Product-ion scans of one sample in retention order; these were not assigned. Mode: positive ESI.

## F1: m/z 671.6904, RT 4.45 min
70.0602;480 86.0924;206 120.0799;142 126.0530;76 129.0995;178 130.0642;106 136.0725;116 159.0917;113 166.0859;109 183.1487;96 199.1080;67 212.1406;182 215.1422;77 226.1201;145 235.1127;67 252.1361;94 263.1400;999 264.1442;224 295.1748;100 299.1718;67 323.1741;139 434.2348;75 434.2745;80 448.2326;90 496.7603;222 497.2628;90 559.8035;106 573.7932;356 574.2971;258 575.3011;95 585.3032;71 622.3285;93 622.8228;70 664.8642;287 665.3686;145 665.8627;134

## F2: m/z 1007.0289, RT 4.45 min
70.0611;93 84.0393;50 169.0949;86 195.1098;75 226.1195;97 227.1086;43 263.1387;273 268.1395;80 295.1762;44 297.1666;56 305.1621;61 323.1740;225 373.1851;61 488.2533;84 533.3101;45 565.2859;68 574.2953;42 585.3076;451 586.3168;146 622.3235;61 664.8654;89 665.3625;85 665.8647;55 679.3640;55 700.3788;77 714.3796;57 714.8912;85 715.3853;58 861.4561;44 861.9695;66 875.9769;45 876.9695;42 878.4147;83 879.4269;75 932.9789;49 1007.0267;999

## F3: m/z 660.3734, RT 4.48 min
70.0609;107 84.0412;136 86.0927;147 101.0674;917 102.0701;44 120.0784;122 129.1007;47 136.0724;68 143.1160;460 144.1184;60 171.1120;501 172.1131;41 172.1426;30 185.0916;47 188.1371;89 215.1391;999 216.1431;128 217.1341;68 230.1270;27 231.1134;104 242.1523;34 245.1315;77 248.1391;135 258.1219;44 259.1082;35 271.1759;85 276.1386;81 281.1636;38 299.1731;656 300.1757;135 362.2055;127 363.2111;38 415.2546;38 418.2495;37 446.2430;92 447.2401;30

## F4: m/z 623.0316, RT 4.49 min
72.0761;90 86.0922;109 187.1476;78 201.1249;69 287.9501;69 311.0034;69 331.9518;134 343.1903;65 351.9674;90 353.9636;68 354.9455;80 371.9744;84 393.9723;170 413.9795;155 415.9756;141 455.9865;202 475.9963;343 477.9910;376 540.0092;999 541.0093;174 558.0189;256 623.0311;869

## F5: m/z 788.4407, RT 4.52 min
84.0402;36 86.0928;91 101.0675;40 102.0529;41 129.0979;33 136.0726;45 145.0947;129 155.0804;45 173.0914;344 197.1272;35 199.1798;56 201.0839;95 215.1397;114 227.1769;36 243.1363;314 244.1378;38 261.1432;60 274.1399;66 302.1357;999 303.1398;149 338.2076;35 356.2176;84 357.2267;31 374.2335;56 387.2249;109 397.2117;48 415.2188;440 416.2259;74 483.2831;43 487.3120;33 500.3115;63 528.3024;82 529.3034;33 544.2682;51 639.3321;38 788.4314;41

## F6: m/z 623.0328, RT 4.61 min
86.0928;127 120.0823;78 129.0992;131 136.0648;78 201.1211;194 204.9743;68 215.1344;64 233.1635;163 235.1050;69 248.9799;99 261.1577;75 287.9354;66 289.9453;112 292.9288;72 331.9545;73 332.9539;65 351.9647;78 393.9738;225 413.9745;134 415.9776;162 435.9803;72 455.9896;210 457.9795;98 475.9978;63 477.9924;397 540.0040;999 541.0086;152 558.0076;184 559.0205;79 623.0311;896

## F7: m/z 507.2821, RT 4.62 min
86.0931;354 110.0685;47 120.0773;104 129.0974;40 136.0717;66 166.0828;55 201.0878;44 201.1224;999 202.1289;79 205.0912;45 229.1190;174 235.1129;72 279.1703;96

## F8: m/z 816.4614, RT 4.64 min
86.0928;270 130.0635;137 136.0757;167 159.0893;271 200.1458;193 201.1242;133 202.0826;183 203.1402;128 227.1571;153 255.1505;204 269.1651;155 272.1766;999 273.1825;168 287.1715;340 297.1568;393 300.1717;247 312.1697;134 315.1680;498 340.2393;113 368.2319;108 400.2559;153 410.2411;202 414.2115;120 428.2516;333 456.2323;123 473.2497;107 483.2337;160 501.2450;222 502.2497;107 517.3040;120 569.3138;122 586.3364;215 587.3361;122 596.3158;138 614.3245;123 816.4583;152

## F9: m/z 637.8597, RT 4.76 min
72.0776;291 86.0923;465 87.0959;60 102.0524;81 110.0716;91 115.0821;92 118.0834;60 120.0785;957 121.0810;103 129.1008;76 169.0952;82 186.1163;98 201.1264;64 214.1199;115 215.1379;202 219.1488;999 220.1530;180 226.0828;113 233.1644;193 243.1353;202 244.0930;163 247.1463;530 248.1506;98 253.1693;78 261.1579;127 343.1640;134 344.1548;65 357.1772;209 360.2305;74 368.1929;83 386.2226;78 390.2075;86 456.2455;104 460.2547;165 573.3361;229 574.3381;125

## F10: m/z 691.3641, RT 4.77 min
104.0484;219 105.0509;30 110.0662;47 129.0649;100 129.0995;63 130.0620;76 132.0801;42 144.0752;33 159.0907;999 160.0935;174 187.0863;77 195.0769;41 212.1012;72 214.0967;27 240.0989;376 241.1004;70 246.1186;31 273.1626;38 288.1009;33 290.1329;184 291.1313;76 295.1453;37 301.1552;296 302.1606;70 318.1272;60 318.1787;130 320.1192;31 343.1395;66 371.1428;133 372.1407;75 387.1927;27 414.2358;35 529.2277;92 530.2191;46 557.2189;136 558.2275;78

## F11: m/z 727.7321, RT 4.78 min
70.0601;37 86.0922;297 101.0677;65 120.0779;365 129.0995;60 136.0741;210 142.1196;48 143.1163;60 177.1025;37 187.1432;999 188.1460;133 201.1227;36 215.1385;178 216.1430;37 229.1544;36 230.0762;191 233.1285;43 233.1673;71 242.1520;41 249.1600;44 261.1238;59 262.1214;93 277.1546;48 292.1669;51 293.1145;100 298.1399;40 313.1135;40 330.1672;39 349.1512;159 364.1550;46 377.1466;178 389.2211;64 436.7744;46 484.3324;39 490.2304;55 573.2758;43

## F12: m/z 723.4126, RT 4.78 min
70.0603;73 86.0919;393 101.0684;94 120.0778;389 129.0991;123 136.0748;177 143.1161;101 169.1316;156 173.0560;100 187.1433;999 188.1483;63 203.0686;60 212.1039;134 215.1369;107 216.1393;67 229.1546;77 230.0783;196 233.1301;92 258.1079;113 261.1240;85 262.1187;126 265.1201;75 293.1150;99 316.1526;153 325.1909;57 349.1541;145 371.2428;59 377.1456;171 425.7838;54 432.2127;63 436.7718;87 490.2318;78 506.2646;73 523.3216;67 524.3263;63 612.4185;69

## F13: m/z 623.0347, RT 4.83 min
86.0936;68 120.0803;75 129.1012;149 136.0738;88 287.9486;69 291.9409;103 311.9489;70 331.9510;80 349.9688;67 351.9647;88 373.9670;68 393.9700;175 395.9703;96 411.9673;82 413.9861;169 415.9725;84 416.9622;68 455.9874;180 457.9862;108 475.9928;240 477.9954;213 540.0083;994 541.0148;142 558.0172;421 559.0159;76 580.3158;71 623.0350;999

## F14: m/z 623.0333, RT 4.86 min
125.9922;81 129.0978;81 168.0022;75 173.0891;80 289.9398;72 291.9399;78 329.9561;70 331.9659;105 351.9638;194 373.9676;103 393.9694;289 415.9756;130 455.9868;166 457.9794;68 475.9916;225 477.9953;482 478.9854;82 540.0065;999 541.0217;101 547.2618;66 558.0219;412 559.0197;95 623.0348;933

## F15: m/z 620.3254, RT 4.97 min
72.0764;75 84.0764;93 86.0932;145 102.0493;102 120.0779;312 162.0931;125 207.1143;978 208.1157;189 209.0769;82 235.1108;239 288.2023;97 295.1544;75 304.1591;72 311.9490;77 329.1465;105 331.9548;73 333.9543;72 343.1602;95 351.9664;78 352.9476;91 393.9743;249 413.9841;181 415.9719;145 416.9673;88 455.9923;280 457.9825;143 475.9945;285 477.9888;475 478.9942;122 540.0071;999 541.0068;153 557.9791;73 558.0201;496 564.3199;174 565.3196;95

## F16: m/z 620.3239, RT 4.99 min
86.0929;146 120.0804;230 129.1001;105 207.1117;326 270.9900;102 274.9331;72 289.9467;110 329.9543;87 331.9567;144 373.9715;85 393.9671;212 413.9757;197 415.9769;152 455.9903;259 475.9987;281 477.9884;377 540.0081;999 541.0211;129 558.0170;498 564.3243;166

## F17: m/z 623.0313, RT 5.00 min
86.0905;96 120.0798;85 129.1023;85 207.1137;215 274.9333;82 290.9214;74 291.9424;77 331.9523;168 349.9620;104 352.9513;95 373.9652;73 393.9698;261 413.9832;259 415.9685;120 455.9874;114 457.9841;140 475.9999;275 477.9901;543 540.0098;799 541.0025;74 558.0167;273 564.3278;117 623.0317;999

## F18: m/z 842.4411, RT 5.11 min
84.0764;48 86.0926;168 120.0782;859 121.0824;40 129.1003;112 165.1016;552 166.0856;55 186.0901;74 214.1560;54 233.1650;91 240.1355;55 242.0833;65 248.1388;68 259.1101;153 259.1410;104 261.1595;51 276.1353;999 277.1363;161 279.1699;93 342.1885;45 344.1992;61 364.1534;43 370.1703;100 372.2019;57 389.2214;285 429.2173;79 481.2495;53 498.2666;84 516.2411;42 536.2906;50 564.7928;41 595.2825;49 613.2924;77 726.3872;70 839.4630;56 842.4420;70

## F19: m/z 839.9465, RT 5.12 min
86.0937;95 120.0785;691 121.0846;68 129.1002;87 165.1020;389 166.1016;56 216.0935;80 229.1185;83 242.0812;81 242.1517;56 244.1320;72 248.1424;175 259.1071;115 259.1323;86 260.1132;50 276.1355;999 277.1357;228 278.1367;50 279.1746;54 318.1815;56 344.1974;49 370.1760;91 372.1909;49 389.2198;282 470.2924;82 481.2432;82 495.7624;53 496.2051;61 498.2680;50 499.2695;55 516.2456;62 613.2997;74 629.3313;54 635.3645;51 726.3753;112 728.3878;56

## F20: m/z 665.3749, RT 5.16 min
70.0594;76 84.0413;34 84.0778;40 86.0931;451 120.0779;90 123.0375;54 129.1014;64 130.0849;38 136.0744;237 141.0984;140 147.1105;78 169.0965;199 170.1025;42 173.1280;999 174.1299;70 201.1237;311 209.0789;43 226.1546;34 229.1179;34 233.1330;43 260.2000;47 261.1216;86 270.1452;38 282.1790;92 288.1573;89 296.1994;42 331.2299;61 368.1899;34 417.2508;34 428.2877;226 429.2913;58 445.2475;34 455.2293;43 472.2521;54 591.3450;80 592.3546;40

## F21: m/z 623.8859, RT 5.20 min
84.0740;16 86.0906;31 87.0972;13 110.0717;15 137.0547;20 187.1440;36 223.0965;17 243.1353;19 247.1122;27 248.9827;14 267.1256;14 269.9381;15 289.9400;17 331.9703;16 351.9619;30 353.9615;18 393.9718;46 413.9784;27 415.9740;34 455.9920;54 475.9974;38 477.9893;86 478.9943;13 540.0066;189 540.9981;17 558.0253;41 559.0278;17 622.0309;999

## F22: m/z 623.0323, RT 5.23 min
86.0944;84 137.0554;76 209.0783;85 287.9501;78 289.9430;125 325.1651;77 331.9584;161 351.9578;131 353.9474;105 393.9707;255 395.9711;106 413.9779;254 415.9698;157 455.9922;89 475.9930;251 477.9908;462 540.0104;999 541.0081;92 558.0255;374 559.0300;89 623.0325;989

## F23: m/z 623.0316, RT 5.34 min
230.0769;77 331.9596;132 393.9715;259 413.9806;156 415.9785;181 455.9894;309 457.9778;165 475.9932;210 477.9885;466 478.9933;163 540.0050;999 541.0007;146 558.0192;266 602.0204;98 623.0334;984

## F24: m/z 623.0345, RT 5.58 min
251.0830;76 305.1409;79 325.1647;106 333.9478;74 351.9682;73 393.9704;147 413.9764;112 415.9783;201 455.9872;292 476.0018;192 477.9874;275 540.0070;999 541.0134;167 558.0154;353 623.0349;790

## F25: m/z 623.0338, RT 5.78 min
120.0839;94 129.1022;118 267.1242;94 269.9343;76 309.9540;83 329.9637;75 331.9541;103 333.9402;79 335.1469;72 349.9643;84 391.9836;100 393.9764;148 411.9763;81 413.9932;136 415.9760;96 455.9834;175 457.9825;98 475.9923;165 477.9899;498 540.0063;999 541.0052;123 558.0193;292 559.0224;132 623.0360;881

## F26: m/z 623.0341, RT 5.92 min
223.1023;111 249.1042;124 290.9305;144 311.9487;129 329.9586;186 331.9582;232 333.9519;102 351.9585;119 393.9764;170 413.9750;124 415.9789;151 455.9884;223 457.9913;114 476.0027;205 477.9904;552 540.0090;999 541.0126;247 558.0137;712 623.0330;925

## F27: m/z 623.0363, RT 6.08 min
125.9869;123 288.9228;73 289.9472;77 290.9204;82 291.9415;80 331.9557;130 349.9631;82 351.9591;151 371.9585;78 393.9722;158 413.9760;168 415.9736;151 455.9869;122 457.9850;121 475.9998;164 477.9901;495 540.0068;999 541.0140;101 558.0145;417 623.0348;908

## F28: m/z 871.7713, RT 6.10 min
86.0916;239 104.0502;223 112.0825;104 120.0774;168 127.0848;309 143.1173;391 144.1185;73 174.0853;80 175.0880;548 189.0686;90 203.0843;601 207.1118;76 219.1488;94 246.0912;217 260.1061;999 261.1091;235 262.1076;69 302.1534;122 315.1145;173 333.1239;181 345.1959;354 346.1947;97 373.1895;208 374.1905;74 428.2344;69 504.2352;72 517.3126;129 522.3026;113 660.3563;133 660.8686;73 703.3804;86 716.8947;205 717.4012;142 774.4050;90 831.4271;135 831.9381;169

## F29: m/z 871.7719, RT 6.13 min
86.0922;165 104.0493;175 112.0841;51 120.0796;110 127.0845;241 143.1150;311 175.0888;323 189.0689;52 202.0822;92 203.0839;460 207.1103;117 213.1056;52 217.1336;73 230.0785;91 235.1107;58 246.0934;86 260.1067;999 261.1103;133 302.1522;109 315.1123;60 329.1445;93 333.1257;164 345.1958;344 373.1916;173 416.1947;55 428.2346;66 517.3130;88 522.8049;54 660.8514;77 703.3786;74 716.8999;160 717.4013;74 774.4153;90 775.4100;59 831.4396;65 831.9362;106

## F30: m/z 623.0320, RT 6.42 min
123.0380;96 123.0750;65 195.1013;81 289.9454;100 292.9189;93 323.1520;73 331.9546;91 351.9641;112 371.9691;79 393.9717;167 413.9822;227 415.9718;146 455.9903;130 457.9911;95 475.9964;218 477.9910;438 540.0099;999 541.0036;116 558.0183;349 623.0345;592

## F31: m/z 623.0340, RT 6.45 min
115.0722;84 123.0393;160 137.0578;89 209.0776;135 233.1137;84 281.1350;86 290.9302;134 293.1320;84 295.1491;105 307.1500;89 309.1689;134 323.1516;124 331.9555;146 353.9570;91 367.1721;97 372.9524;101 393.9690;222 413.9801;93 415.9670;205 416.9665;80 455.9817;243 457.9832;118 475.9974;451 477.9914;510 540.0086;999 541.0069;166 558.0159;347 559.0094;98 602.0300;101 623.0306;811

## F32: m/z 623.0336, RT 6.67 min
123.0410;95 141.0912;83 237.1113;98 248.9830;81 267.1239;92 289.9392;79 311.1540;79 321.1308;85 353.9590;85 354.9398;96 367.2122;103 393.9717;211 413.9802;85 415.9627;158 455.9919;273 476.0003;180 477.9923;378 540.0083;905 541.0146;103 558.0145;309 559.0148;123 602.0268;83 623.0348;999

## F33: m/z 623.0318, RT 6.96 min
123.0375;130 193.0789;99 197.0823;140 209.0756;92 289.9505;140 292.9150;101 331.9539;175 351.9613;86 353.9640;102 381.1912;104 393.9737;321 413.9801;121 415.9754;136 455.9901;188 475.9962;273 476.9962;90 477.9959;383 478.9856;93 540.0073;999 541.0128;143 558.0231;357 559.0185;113 623.0333;911

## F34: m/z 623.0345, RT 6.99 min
86.0914;93 123.0389;137 127.0729;83 136.0716;141 204.9749;87 209.0803;109 249.1592;81 255.1252;111 289.9449;111 331.9553;111 351.9609;133 377.2386;96 393.9749;163 413.9753;154 415.9698;186 455.9896;320 475.9993;240 477.9933;496 540.0070;999 540.0656;113 541.0148;117 558.0212;256 559.0290;96 606.7987;81 623.0306;740

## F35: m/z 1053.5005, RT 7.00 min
86.0913;159 102.0501;119 136.0734;98 227.1078;77 243.1358;138 255.0983;825 273.1113;530 344.1817;73 358.2012;235 386.1953;999 387.1961;153 425.2163;93 512.2514;210 513.2520;71 515.2372;583 516.2382;77 572.2555;96 598.2732;598 599.2753;129 616.2855;273 617.2973;99 659.3091;296 660.3224;83 669.3113;619 670.3163;250 687.3157;267 758.3820;159 759.3947;96 818.3550;85 873.4169;252 874.4163;87 875.3694;141 875.3943;174 876.4058;74 986.4903;150 987.4929;92

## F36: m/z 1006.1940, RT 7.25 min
84.0400;132 86.0923;76 101.0669;624 104.0469;99 129.1001;134 136.0742;999 137.0764;122 187.0703;116 187.1443;946 188.1474;108 215.1409;498 232.1603;100 265.1197;110 267.1155;256 276.1341;85 283.1315;657 284.1279;459 295.1146;237 318.1851;91 343.2000;598 344.1947;93 395.1562;110 396.1730;99 419.1844;96 447.1892;405 532.2808;118 560.2711;239 561.2847;93 661.3237;98 678.3635;83 740.8983;77 789.4224;117 790.4218;81 857.3989;100 888.4738;110 970.4810;88

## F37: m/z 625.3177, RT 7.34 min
123.0388;72 125.9891;27 145.0538;31 163.0723;27 193.0838;32 245.9363;25 289.9531;40 309.1672;31 331.9582;50 393.9739;60 413.9794;62 455.9861;28 475.9973;83 477.9871;50 540.0085;147 541.0089;41 558.0212;68 602.0239;33 622.0291;999 623.0305;185

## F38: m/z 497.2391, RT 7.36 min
91.0503;84 107.0809;191 121.0620;728 123.0387;127 133.0634;112 135.0780;217 151.0893;234 159.0795;144 171.0800;236 179.0859;580 181.0820;115 185.0572;141 187.0697;94 205.0661;347 209.0943;100 223.1102;95 233.1349;85 237.1278;87 247.1491;140 249.1249;107 251.1434;196 257.1337;94 260.1199;230 261.1273;190 265.1595;637 275.1436;999 276.1520;224 280.1299;98 285.1630;84 293.1558;669 295.1486;442 296.1572;135 303.1383;122 313.1607;289 341.1465;91 361.1444;80

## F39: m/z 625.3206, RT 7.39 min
123.0394;65 125.9904;21 129.1004;32 137.0553;22 168.0030;23 181.0760;25 197.0795;27 207.1034;22 209.0742;23 211.0981;24 223.0917;30 237.1108;24 281.1323;29 289.9560;29 295.1516;37 319.1949;20 331.9532;37 393.9735;53 413.9767;35 455.9871;38 475.9896;53 477.9879;112 540.0099;194 541.0098;53 558.0221;81 622.0298;999 623.0323;192

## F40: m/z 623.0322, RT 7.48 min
93.0646;117 121.0628;93 123.0395;222 129.1022;93 277.1833;111 279.1249;164 291.9417;98 295.1579;95 323.1339;101 363.2928;105 393.9719;212 413.9734;193 415.9638;108 455.9916;259 475.9998;428 477.9923;248 540.0055;999 558.0166;325 623.0349;943

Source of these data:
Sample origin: Homo sapiens
Instrument: maXis
Preparation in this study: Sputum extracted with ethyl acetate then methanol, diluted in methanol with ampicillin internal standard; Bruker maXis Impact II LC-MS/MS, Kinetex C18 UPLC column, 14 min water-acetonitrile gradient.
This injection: material: sputum; clinical group: cystic fibrosis; method: Bruker maXis Impact II, C18 reversed-phase LC-MS/MS; extract: ethyl acetate and methanol
Dataset: Longitudinal CF Sputum Samples
Tags: Cystic Fibrosis
